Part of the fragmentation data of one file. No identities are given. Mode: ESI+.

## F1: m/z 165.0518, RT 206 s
90.948 : 9
100.971 : 8
104.963 : 53
118.982 : 6
119.019 : 28
122.974 : 48
132.958 : 53
133.034 : 53
137.029 : 11
146.974 : 19
150.969 : 100
151.045 : 27
155.974 : 6
165.052 : 7

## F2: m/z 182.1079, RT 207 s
98.975 : 6
99.979 : 5
116.986 : 6
117.989 : 4
124.051 : 9
125.054 : 21
134.090 : 38
135.097 : 100
136.103 : 37
137.109 : 15
142.061 : 5
143.065 : 9
163.977 : 10
182.108 : 47

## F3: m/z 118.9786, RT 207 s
90.948 : 4
102.055 : 100
104.963 : 12
106.963 : 3

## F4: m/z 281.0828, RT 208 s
98.975 : 69
116.986 : 76
134.997 : 50
153.007 : 8
234.922 : 8
255.070 : 8
255.104 : 41
256.076 : 58
257.083 : 10
273.081 : 8
273.114 : 17
274.087 : 100
275.093 : 42
281.083 : 38

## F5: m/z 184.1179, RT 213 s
134.090 : 3
135.097 : 15
136.100 : 53
137.106 : 100
138.113 : 18
152.969 : 5

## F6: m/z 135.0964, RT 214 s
98.975 : 100
102.968 : 3
116.986 : 83
135.097 : 43

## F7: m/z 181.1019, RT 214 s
98.975 : 100
104.948 : 3
116.986 : 56
124.051 : 44
131.002 : 7
134.090 : 13
134.959 : 12
134.997 : 16
135.097 : 6
142.061 : 3
149.012 : 5
152.969 : 6
166.985 : 8
181.102 : 7

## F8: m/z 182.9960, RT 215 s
135.097 : 59
136.103 : 100
136.954 : 3
137.109 : 19
168.981 : 3

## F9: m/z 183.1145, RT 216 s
135.097 : 61
136.103 : 100
136.954 : 4
137.109 : 19
168.980 : 3
183.115 : 58

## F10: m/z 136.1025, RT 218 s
90.948 : 3
91.054 : 1
99.979 : 2
102.948 : 1
104.963 : 6
108.958 : 1
109.092 : 1
117.989 : 2
122.974 : 4
136.103 : 100

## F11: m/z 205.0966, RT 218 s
90.948 : 3
132.958 : 54
149.961 : 9
150.969 : 82
155.974 : 3
163.976 : 2
167.972 : 5
168.979 : 5
173.961 : 4
173.985 : 3
191.972 : 100

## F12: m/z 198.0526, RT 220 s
91.054 : 25
98.975 : 10
102.968 : 27
116.986 : 21
120.979 : 26
121.029 : 35
134.959 : 10
138.989 : 11
146.959 : 12
149.012 : 10
166.985 : 100
181.001 : 11
184.995 : 13
198.053 : 33
